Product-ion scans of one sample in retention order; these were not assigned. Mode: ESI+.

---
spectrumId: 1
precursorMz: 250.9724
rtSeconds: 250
mz: [97.9901, 113.9638, 113.9888, 115.9615, 116.9610, 117.9586, 128.8923, 133.9707, 141.9603, 152.9438, 167.9185, 214.9264, 226.9145, 227.9997]
intensity: [6, 24, 6, 100, 9, 6, 8, 32, 5, 8, 11, 5, 7, 6]

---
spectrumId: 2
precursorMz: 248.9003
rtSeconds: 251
mz: [93.0553, 111.8932, 113.9681, 115.9595, 123.8514, 131.9713, 133.9701, 155.9691, 167.9174, 177.8815, 189.1274, 203.9509, 209.0829, 223.9299]
intensity: [9, 10, 24, 100, 10, 10, 17, 10, 16, 10, 10, 10, 13, 10]

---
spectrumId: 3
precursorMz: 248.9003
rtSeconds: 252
mz: [113.9653, 115.9604, 120.0870, 127.8724, 130.9224, 131.9730, 133.9719, 144.0474, 151.9907, 162.9089, 176.0995, 201.0340, 217.8418, 224.9279]
intensity: [11, 100, 8, 9, 10, 11, 70, 9, 8, 9, 9, 9, 9, 10]

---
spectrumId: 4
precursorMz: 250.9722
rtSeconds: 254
mz: [113.9628, 115.9610, 117.9612, 133.9705, 134.9744, 167.9152, 168.9333, 172.9903, 174.8883, 183.0354, 185.9284, 187.0262, 224.9310, 226.9518]
intensity: [12, 100, 20, 13, 16, 10, 8, 8, 7, 7, 12, 8, 10, 9]

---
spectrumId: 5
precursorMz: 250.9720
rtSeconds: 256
mz: [97.9907, 113.9624, 115.9602, 116.9638, 117.9591, 133.9708, 142.9402, 151.9798, 152.9433, 157.0611, 167.9180, 188.9678, 203.9364, 205.8359]
intensity: [11, 10, 100, 10, 9, 44, 8, 10, 14, 9, 13, 9, 12, 14]

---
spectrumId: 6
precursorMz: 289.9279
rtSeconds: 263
mz: [113.9647, 115.9614, 133.9695, 140.0676, 145.8977, 178.8777, 181.9990, 190.8652, 201.8851, 208.8777, 220.9289, 227.8743, 245.9747, 256.8795]
intensity: [16, 100, 42, 12, 16, 12, 13, 26, 13, 17, 16, 13, 15, 14]

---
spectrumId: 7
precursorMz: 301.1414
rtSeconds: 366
mz: [132.9202, 133.1105, 152.0671, 196.8820, 199.1673, 211.1553, 218.8790, 220.8537, 227.1067, 257.2279, 258.2837, 275.1454, 284.2918, 287.0018]
intensity: [40, 60, 45, 34, 43, 40, 38, 36, 39, 38, 39, 35, 100, 40]

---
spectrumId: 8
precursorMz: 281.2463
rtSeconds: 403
mz: [97.0985, 104.1377, 107.0864, 121.0310, 133.1084, 135.0833, 136.1156, 140.9840, 144.0955, 149.0244, 150.0274, 153.1281, 168.0023, 233.9062]
intensity: [10, 11, 17, 14, 10, 11, 12, 13, 10, 100, 19, 15, 11, 10]

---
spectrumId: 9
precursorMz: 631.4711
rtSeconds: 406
mz: [111.1381, 252.2369, 264.2686, 300.9716, 321.2422, 325.2193, 325.7454, 327.2309, 328.2000, 328.2334, 328.2868, 329.2407, 353.2005, 380.2220]
intensity: [5, 6, 6, 5, 6, 11, 5, 100, 7, 14, 6, 9, 6, 7]

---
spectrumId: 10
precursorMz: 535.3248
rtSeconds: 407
mz: [164.9376, 170.0568, 176.9874, 257.2080, 270.9578, 271.1174, 321.2477, 329.2453, 357.3478, 409.1817, 431.2668, 532.3844, 533.4132, 535.3278]
intensity: [12, 21, 12, 12, 12, 14, 12, 13, 12, 14, 18, 14, 12, 100]

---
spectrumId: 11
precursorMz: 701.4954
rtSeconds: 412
mz: [165.0933, 262.2501, 284.2574, 321.2533, 327.2275, 327.2907, 328.2336, 351.2531, 356.2814, 371.1575, 371.2560, 373.2322, 374.2413, 375.2403]
intensity: [4, 5, 5, 5, 63, 6, 18, 5, 5, 7, 6, 100, 14, 5]

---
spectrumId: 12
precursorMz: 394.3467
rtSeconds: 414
mz: [105.0706, 134.0973, 135.0423, 135.1339, 170.9935, 184.0749, 304.1902, 310.2242, 323.2627, 349.2469, 355.2198, 357.1443, 379.3183, 394.3460]
intensity: [10, 27, 10, 11, 11, 9, 10, 9, 10, 14, 8, 9, 13, 100]

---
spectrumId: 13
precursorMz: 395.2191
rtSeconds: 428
mz: [116.9752, 142.9997, 153.0209, 158.9947, 167.0369, 170.9938, 173.0124, 174.9898, 184.9861, 185.0101, 189.0057, 198.9990, 313.1658, 331.1767]
intensity: [41, 40, 38, 100, 52, 85, 58, 96, 50, 46, 76, 55, 37, 46]

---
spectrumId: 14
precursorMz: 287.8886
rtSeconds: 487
mz: [122.9463, 133.9679, 134.9628, 156.8895, 162.8760, 170.8672, 172.8616, 174.8986, 179.8872, 190.8720, 200.8664, 206.8831, 208.8844, 226.8914]
intensity: [18, 17, 17, 40, 26, 21, 40, 36, 17, 100, 36, 22, 50, 69]

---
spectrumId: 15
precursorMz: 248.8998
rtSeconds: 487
mz: [97.9895, 115.9595, 123.0786, 124.0877, 132.8994, 133.9690, 146.9750, 158.8949, 163.9810, 172.8648, 185.9299, 202.8892, 209.9061, 222.0455]
intensity: [8, 100, 9, 9, 8, 36, 8, 8, 8, 9, 16, 9, 10, 8]

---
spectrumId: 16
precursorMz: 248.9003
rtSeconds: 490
mz: [99.9909, 113.9640, 115.9601, 131.9752, 133.9715, 133.9942, 134.9952, 148.9869, 151.0294, 151.9803, 156.2054, 167.9148, 203.9344, 224.9310]
intensity: [8, 19, 100, 8, 25, 8, 9, 9, 10, 12, 8, 16, 8, 11]

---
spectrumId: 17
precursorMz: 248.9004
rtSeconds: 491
mz: [113.9649, 115.9595, 128.8918, 133.0662, 133.0988, 133.9711, 142.9616, 149.9954, 168.9273, 177.9190, 188.9344, 190.9061, 203.9394, 208.8879]
intensity: [14, 100, 12, 7, 11, 42, 7, 7, 8, 7, 8, 9, 10, 7]

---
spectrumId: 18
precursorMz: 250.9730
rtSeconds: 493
mz: [98.9897, 113.9630, 115.9609, 117.9613, 133.9706, 150.9244, 154.9162, 166.1110, 167.9178, 168.9236, 185.9310, 203.9304, 211.9837, 249.2178]
intensity: [6, 20, 100, 10, 31, 7, 9, 7, 8, 9, 15, 6, 6, 9]

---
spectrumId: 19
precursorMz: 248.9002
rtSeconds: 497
mz: [105.9445, 113.9634, 115.9606, 123.1140, 124.0864, 124.9936, 126.9815, 133.9717, 137.9676, 141.9842, 155.0029, 172.8606, 178.0969, 223.9008]
intensity: [7, 15, 100, 8, 12, 8, 10, 16, 10, 9, 8, 8, 8, 8]

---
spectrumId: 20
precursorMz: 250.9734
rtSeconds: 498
mz: [96.9400, 113.9639, 115.9602, 116.9615, 128.9651, 132.0328, 133.9714, 152.9477, 167.9146, 167.9509, 170.9550, 192.0951, 211.9566, 214.8953]
intensity: [5, 14, 100, 8, 6, 6, 36, 8, 8, 7, 5, 6, 6, 6]

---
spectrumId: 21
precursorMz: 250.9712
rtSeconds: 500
mz: [97.9903, 99.0195, 109.1146, 113.9677, 115.9598, 133.9691, 145.0562, 152.9439, 167.9126, 189.9217, 207.9270, 218.8702, 218.9555, 238.8322]
intensity: [18, 10, 11, 10, 100, 56, 11, 13, 12, 9, 9, 10, 11, 11]

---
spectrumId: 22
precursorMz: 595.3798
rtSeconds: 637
mz: [158.9726, 214.1203, 291.2365, 293.2073, 318.2507, 319.2242, 320.2277, 321.2338, 327.2303, 339.2014, 363.0852, 389.1841, 509.2674, 595.3793]
intensity: [9, 9, 11, 12, 13, 19, 12, 11, 20, 9, 9, 8, 9, 100]

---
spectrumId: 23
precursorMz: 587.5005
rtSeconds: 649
mz: [115.0546, 155.0820, 170.1160, 184.0802, 205.1072, 301.1305, 305.2439, 321.2347, 352.2512, 366.9777, 387.0497, 489.1099, 572.5902, 587.4974]
intensity: [11, 10, 10, 9, 9, 9, 13, 11, 11, 10, 9, 9, 9, 100]

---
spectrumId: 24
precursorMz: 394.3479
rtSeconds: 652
mz: [125.9869, 131.0000, 134.0958, 144.9749, 155.0155, 160.9792, 185.0474, 209.1298, 216.1877, 269.1873, 270.1143, 298.1640, 348.3309, 394.3478]
intensity: [8, 9, 21, 8, 12, 10, 8, 9, 8, 8, 8, 8, 8, 100]

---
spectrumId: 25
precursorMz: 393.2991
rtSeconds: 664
mz: [149.0235, 150.0262, 155.0379, 156.9818, 158.9972, 170.9920, 174.9904, 184.9830, 185.0073, 189.0045, 199.0316, 215.8871, 267.0862, 313.1675]
intensity: [100, 19, 20, 13, 22, 17, 22, 20, 16, 20, 18, 12, 15, 18]

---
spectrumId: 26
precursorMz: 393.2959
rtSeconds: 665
mz: [56.9833, 98.9736, 131.0013, 140.0159, 143.0001, 149.0249, 150.0288, 158.9964, 173.0187, 179.0125, 184.0752, 184.9908, 189.0055, 349.1879]
intensity: [13, 17, 12, 14, 12, 100, 15, 12, 31, 14, 12, 14, 13, 12]

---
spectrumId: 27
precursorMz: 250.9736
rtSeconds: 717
mz: [91.9582, 113.9629, 114.9592, 115.9604, 116.9606, 133.9700, 134.9860, 145.9312, 150.9383, 168.9276, 173.9800, 177.9109, 179.0025, 209.9524]
intensity: [9, 17, 18, 100, 18, 34, 9, 10, 9, 11, 9, 14, 10, 11]

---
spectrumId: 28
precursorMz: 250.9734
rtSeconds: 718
mz: [98.9047, 98.9600, 111.9671, 113.9654, 115.9605, 115.9812, 117.9612, 127.8700, 133.9718, 136.0047, 171.0221, 172.8680, 208.9138, 217.9152]
intensity: [7, 7, 9, 15, 100, 9, 16, 7, 20, 13, 9, 8, 8, 8]

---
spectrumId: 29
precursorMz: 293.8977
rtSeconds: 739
mz: [115.9617, 117.9594, 118.9933, 131.9777, 133.9698, 136.9260, 143.9594, 144.8683, 159.0049, 172.0714, 173.8758, 211.9414, 212.8948, 229.9616]
intensity: [100, 49, 14, 15, 16, 18, 11, 13, 23, 11, 14, 18, 11, 15]

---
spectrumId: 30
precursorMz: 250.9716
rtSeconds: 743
mz: [97.9975, 115.9608, 116.9601, 118.9982, 133.9692, 144.8622, 146.9246, 151.9224, 167.9170, 169.9166, 185.8700, 203.9361, 226.9227, 226.9539]
intensity: [14, 100, 8, 11, 62, 8, 8, 8, 8, 9, 8, 7, 9, 10]

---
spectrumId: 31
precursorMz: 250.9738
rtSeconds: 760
mz: [97.9949, 115.9611, 117.9609, 131.9767, 151.9848, 167.9166, 169.8698, 188.9683, 192.9108, 193.8866, 205.0446, 206.9218, 222.0870, 242.8853]
intensity: [8, 100, 15, 11, 11, 14, 11, 12, 11, 9, 9, 9, 9, 9]

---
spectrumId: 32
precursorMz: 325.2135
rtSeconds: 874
mz: [131.0840, 149.0273, 156.0366, 157.0015, 159.0780, 169.0213, 182.0471, 192.8702, 233.8997, 243.8874, 261.8930, 263.9167, 308.2458, 325.2126]
intensity: [13, 18, 15, 14, 13, 13, 13, 13, 15, 27, 16, 14, 14, 100]

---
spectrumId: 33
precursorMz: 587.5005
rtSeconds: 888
mz: [103.0408, 141.0664, 147.1195, 171.9954, 237.1388, 300.1467, 305.2474, 340.1204, 423.1143, 483.0572, 521.3729, 531.2731, 557.9019, 587.5000]
intensity: [12, 12, 14, 19, 11, 12, 32, 14, 12, 11, 12, 14, 12, 100]

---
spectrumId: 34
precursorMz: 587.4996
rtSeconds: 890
mz: [123.0807, 137.0629, 158.9874, 186.0241, 264.2681, 305.2437, 306.2536, 308.7129, 349.2910, 351.2280, 352.2581, 499.3701, 585.7780, 587.4991]
intensity: [15, 12, 13, 12, 15, 37, 25, 12, 12, 14, 20, 13, 12, 100]

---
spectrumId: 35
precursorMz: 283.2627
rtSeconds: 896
mz: [93.0699, 95.0866, 115.9638, 159.0786, 177.1294, 192.8718, 202.8608, 215.8878, 220.8673, 225.1396, 227.8559, 233.8999, 238.8711, 251.9063]
intensity: [76, 70, 92, 69, 74, 80, 81, 100, 76, 81, 71, 65, 63, 92]

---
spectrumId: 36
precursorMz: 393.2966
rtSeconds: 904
mz: [98.9750, 130.9997, 134.0983, 143.9735, 145.0128, 149.0231, 158.9982, 170.9949, 173.0098, 174.9904, 184.9880, 187.0272, 199.0013, 393.2975]
intensity: [16, 20, 18, 16, 14, 100, 18, 32, 15, 27, 17, 15, 19, 16]

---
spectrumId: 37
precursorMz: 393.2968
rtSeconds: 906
mz: [116.9768, 149.0243, 158.9953, 167.0362, 170.9944, 173.0117, 174.9879, 184.9814, 185.0105, 187.0236, 199.0243, 201.0190, 313.1650, 349.1838]
intensity: [21, 100, 30, 38, 21, 22, 33, 39, 22, 29, 20, 24, 36, 20]

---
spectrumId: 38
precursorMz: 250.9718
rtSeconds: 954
mz: [97.9937, 115.9617, 115.9962, 117.9603, 133.9705, 134.9688, 154.9634, 172.8598, 178.9240, 180.9119, 185.9253, 190.9421, 204.9299, 205.8826]
intensity: [22, 100, 13, 29, 41, 16, 12, 14, 13, 11, 26, 14, 12, 12]

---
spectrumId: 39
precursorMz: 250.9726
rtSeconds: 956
mz: [113.9702, 115.9613, 116.9612, 133.9722, 145.0393, 149.9104, 152.9444, 170.9624, 179.0877, 185.9269, 190.9228, 203.9376, 204.9566, 208.8881]
intensity: [17, 100, 9, 24, 10, 17, 19, 10, 9, 24, 11, 13, 10, 18]

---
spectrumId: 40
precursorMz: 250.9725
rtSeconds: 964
mz: [81.0792, 97.9935, 113.9634, 115.9597, 116.9596, 133.9720, 141.9059, 151.9846, 167.9123, 177.9075, 185.9273, 188.8764, 203.9344, 210.0213]
intensity: [7, 8, 13, 100, 11, 41, 7, 7, 6, 7, 14, 6, 11, 7]

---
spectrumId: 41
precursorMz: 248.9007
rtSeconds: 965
mz: [113.9652, 115.9590, 133.9697, 134.9790, 135.8974, 137.9582, 151.9885, 167.9164, 170.9545, 178.9386, 192.9108, 225.9367, 226.9642, 244.8627]
intensity: [18, 100, 26, 7, 7, 6, 7, 12, 6, 10, 9, 8, 7, 7]

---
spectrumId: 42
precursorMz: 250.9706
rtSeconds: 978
mz: [99.9881, 107.9360, 113.9623, 115.9595, 117.9583, 117.9996, 133.9704, 151.9808, 167.9156, 170.9568, 177.9115, 185.9256, 188.8678, 196.0149]
intensity: [12, 12, 20, 100, 14, 10, 51, 10, 15, 19, 10, 16, 13, 10]

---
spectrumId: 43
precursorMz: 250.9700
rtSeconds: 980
mz: [72.9938, 92.9517, 97.9889, 115.9596, 115.9815, 115.9995, 117.9636, 133.9689, 147.9087, 157.8963, 167.9153, 185.9271, 197.9361, 238.8956]
intensity: [10, 10, 23, 100, 14, 14, 13, 30, 12, 11, 16, 12, 11, 10]

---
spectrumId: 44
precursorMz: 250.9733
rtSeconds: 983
mz: [97.9924, 112.9915, 113.9645, 115.9605, 133.9699, 134.9720, 136.0062, 136.9327, 152.9499, 156.9879, 167.9190, 169.0727, 178.0117, 185.9287]
intensity: [9, 7, 11, 100, 14, 10, 7, 7, 12, 7, 11, 7, 7, 11]

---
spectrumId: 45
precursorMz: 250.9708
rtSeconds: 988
mz: [59.9219, 97.9717, 115.9598, 117.9551, 133.9712, 134.9696, 145.8972, 152.9501, 158.9749, 170.9575, 184.9115, 185.1278, 192.9757, 194.9256]
intensity: [7, 11, 100, 7, 28, 8, 7, 8, 8, 18, 8, 8, 9, 8]

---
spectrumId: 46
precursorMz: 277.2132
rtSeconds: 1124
mz: [76.8981, 107.0788, 121.0253, 129.0574, 134.1097, 137.1352, 147.0425, 149.0238, 150.0246, 159.1229, 175.1493, 184.9982, 220.9981, 232.1425]
intensity: [9, 13, 11, 10, 9, 9, 9, 100, 9, 9, 12, 9, 10, 9]

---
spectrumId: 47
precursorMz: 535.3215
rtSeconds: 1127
mz: [95.0835, 156.0984, 199.0603, 250.2511, 252.8773, 259.1011, 269.6988, 271.2516, 352.9864, 397.0739, 425.1615, 489.3311, 532.3972, 535.3256]
intensity: [10, 10, 10, 10, 10, 10, 12, 10, 10, 11, 10, 11, 17, 100]

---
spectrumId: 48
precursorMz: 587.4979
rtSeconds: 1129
mz: [153.1644, 210.1393, 215.0926, 256.9362, 277.2590, 282.8574, 287.1359, 305.2472, 342.7061, 348.2451, 464.1200, 549.3897, 567.4547, 587.4995]
intensity: [13, 11, 11, 12, 14, 12, 13, 17, 11, 13, 12, 12, 11, 100]

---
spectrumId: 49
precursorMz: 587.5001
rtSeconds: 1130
mz: [121.0692, 146.0680, 221.8560, 261.2270, 265.2744, 279.2189, 304.7863, 305.2446, 337.1653, 343.2182, 389.3173, 401.4192, 577.1799, 587.4964]
intensity: [15, 16, 16, 14, 16, 16, 14, 34, 15, 15, 15, 16, 15, 100]

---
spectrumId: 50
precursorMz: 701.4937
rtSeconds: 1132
mz: [55.9512, 138.0516, 140.0692, 145.1062, 154.0219, 327.2251, 328.2294, 341.2877, 351.2492, 371.1621, 371.2254, 373.1802, 373.2304, 374.2370]
intensity: [12, 16, 14, 13, 12, 93, 29, 12, 23, 13, 15, 13, 100, 29]

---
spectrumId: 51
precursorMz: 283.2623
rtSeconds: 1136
mz: [109.1017, 117.0675, 129.0685, 155.0868, 159.0774, 167.0884, 171.0802, 189.1274, 202.8660, 213.1284, 215.8885, 230.8688, 233.8971, 238.8822]
intensity: [76, 82, 82, 80, 93, 80, 77, 80, 88, 81, 86, 92, 79, 100]

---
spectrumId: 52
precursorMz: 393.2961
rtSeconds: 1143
mz: [126.9658, 147.0137, 149.0244, 158.9995, 174.9904, 185.0104, 189.0043, 195.1397, 197.1301, 199.0287, 203.0252, 309.2620, 313.1719, 393.2930]
intensity: [14, 10, 100, 12, 38, 18, 21, 10, 9, 12, 10, 9, 17, 12]

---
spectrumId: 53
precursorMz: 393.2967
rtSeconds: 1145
mz: [98.9628, 116.9846, 143.0005, 149.0227, 153.0275, 158.9946, 160.9780, 173.0119, 177.0108, 185.0091, 189.0074, 313.1674, 331.1750, 349.1896]
intensity: [13, 16, 14, 100, 18, 14, 13, 31, 20, 17, 13, 22, 13, 18]

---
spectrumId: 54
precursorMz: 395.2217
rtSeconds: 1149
mz: [140.0006, 143.0013, 145.0156, 167.0376, 170.9933, 173.0110, 174.9906, 176.9873, 184.9848, 185.0107, 189.0047, 199.0022, 313.1644, 331.1780]
intensity: [41, 48, 40, 42, 88, 70, 100, 54, 70, 45, 100, 41, 61, 78]

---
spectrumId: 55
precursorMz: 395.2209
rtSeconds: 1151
mz: [139.9992, 145.0139, 158.9939, 170.9961, 172.9895, 173.0102, 174.9909, 176.9866, 184.9857, 185.0089, 189.0050, 199.0262, 313.1639, 331.1814]
intensity: [35, 40, 91, 75, 57, 85, 100, 39, 75, 60, 69, 50, 38, 37]

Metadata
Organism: Homo sapiens
Mass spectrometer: maXis
Study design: MS/MS data were collected from human stool samples in a time course study.
Material: stool
Method: maXis instrument, MS/MS
Study: Human Stool Study from Human Stool
Accession: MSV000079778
